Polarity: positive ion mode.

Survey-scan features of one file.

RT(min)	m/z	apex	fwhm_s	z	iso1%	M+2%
7.33	344.244	3.6e3	2	1	30	-
7.33	439.450	3.6e3	2	-	-	-
7.33	818.433	3.6e3	4	1	47	-
7.33	131.001	3.6e3	4	-	-	-
7.33	404.202	3.4e3	4	-	-	-
7.33	589.913	3.3e3	4	2	76	-
7.33	331.173	3.1e3	4	-	-	-
7.34	246.228	2.2e4	3	-	-	-
7.34	206.107	1.8e4	4	2	26	-
7.34	383.246	1.4e4	3	2	48	-
7.34	265.253	1.0e4	4	1	16	-
7.34	539.161	9.6e3	4	-	-	-
7.34	207.103	7.3e3	4	2	23	-
7.34	548.403	5.9e3	4	2	62	-
7.34	479.189	5.9e3	4	1	23	36
7.34	543.406	5.7e3	2	2	93	-
7.34	793.513	5.2e3	3	1	51	21
7.34	576.907	5.0e3	4	1	23	-
7.34	540.171	4.5e3	5	-	-	-
7.34	161.133	4.4e3	4	-	-	-
7.34	365.200	4.2e3	4	-	-	-
7.34	247.241	4.2e3	3	-	-	-
7.34	445.241	4.1e3	2	1	31	-
7.34	739.526	3.6e3	3	1	60	-
7.34	849.425	3.4e3	3	-	-	-
7.34	762.601	3.3e3	4	-	-	-
7.34	650.437	3.2e3	4	1	33	-
7.35	326.305	1.2e4	4	1	19	-
7.35	399.262	4.8e3	3	-	-	-
7.35	746.578	3.0e3	3	-	-	-
7.35	405.299	2.1e4	2	1	24	-
7.35	427.284	2.0e4	3	1	22	-
7.36	340.393	6.4e3	4	-	-	-
7.36	317.180	3.8e3	3	-	-	-
7.38	133.064	4.1e3	125	-	-	-
7.39	354.280	3.8e3	3	-	-	-
7.39	311.255	3.1e3	6	-	-	-
7.39	142.979	7.3e3	9	-	-	-
7.39	478.327	3.3e3	37	-	-	-
7.40	437.194	4.9e3	37	-	-	-
7.40	516.391	3.4e3	3	-	-	-
7.40	299.256	3.2e3	3	-	-	-
7.40	201.975	3.4e3	70	-	-	-
7.41	217.104	6.4e3	3	-	-	-
7.41	472.363	4.9e3	13	-	-	-
7.41	182.962	4.5e3	91	-	-	-
7.41	735.416	1.7e4	3	1	42	10
7.41	337.104	3.8e3	15	-	-	-
7.41	751.395	3.2e3	2	-	-	-
7.41	718.548	3.2e3	3	-	-	-
7.42	229.139	4.1e3	7	-	-	-
7.43	371.766	3.0e3	21	-	-	-
7.44	308.190	8.6e3	3	1	15	-
7.44	369.186	8.4e3	3	1	22	-
7.44	326.160	4.8e3	3	-	-	-
7.45	333.238	3.6e3	3	1	25	-
7.46	427.303	5.5e3	6	-	-	-
7.46	338.343	3.6e3	3	-	-	-
7.46	768.569	3.3e3	3	-	-	-
7.46	744.585	7.2e3	3	-	-	-
7.46	518.364	3.1e3	5	1	34	-
7.47	311.237	1.9e4	3	1	20	-
7.47	351.218	1.2e4	3	1	35	17
7.47	435.180	7.8e3	3	1	27	-
7.47	766.567	4.2e3	5	-	-	-
7.47	293.224	4.1e3	3	-	-	-
7.47	437.198	3.5e3	2	-	-	-
7.49	125.085	7.4e3	63	-	-	-
7.49	679.416	5.4e3	3	1	35	-
7.50	428.335	5.8e3	9	1	25	18
7.50	399.771	3.8e3	13	-	-	-
7.50	460.270	3.3e3	27	-	-	-
7.50	359.241	3.2e3	17	-	-	-
7.50	258.130	3.1e3	10	-	-	-
7.51	101.951	8.4e3	2	-	-	-
7.51	151.035	6.4e3	1	-	-	-
7.51	310.311	6.3e3	5	-	-	-
7.51	255.946	5.8e3	2	-	-	-
7.51	100.113	3.8e3	1	-	-	-
7.51	325.272	3.5e3	4	-	-	-
7.52	256.263	1.6e4	5	1	17	-
7.52	343.286	8.9e3	11	-	-	-
7.52	229.139	4.6e3	6	-	-	-
7.53	427.286	1.4e4	2	-	-	-
7.54	381.299	1.3e4	3	1	26	-
7.54	403.282	9.4e3	3	1	21	-
7.54	378.297	6.0e3	6	1	20	-
7.54	336.236	3.9e3	3	-	-	-
7.54	299.197	3.7e3	2	-	-	-
7.54	289.250	3.3e3	5	-	-	-
7.54	465.257	3.3e3	4	-	-	-
7.55	334.204	1.4e4	3	1	16	-
7.55	238.222	1.2e4	3	-	-	-
7.55	318.227	1.0e4	3	1	29	-
7.55	255.232	9.2e3	3	-	-	-
7.55	583.323	8.4e3	13	1	30	-
7.55	293.179	8.1e3	3	1	20	-
7.55	762.587	5.1e3	12	-	-	-
7.56	720.042	6.1e3	2	-	-	-
7.56	455.179	5.4e3	2	1	21	-
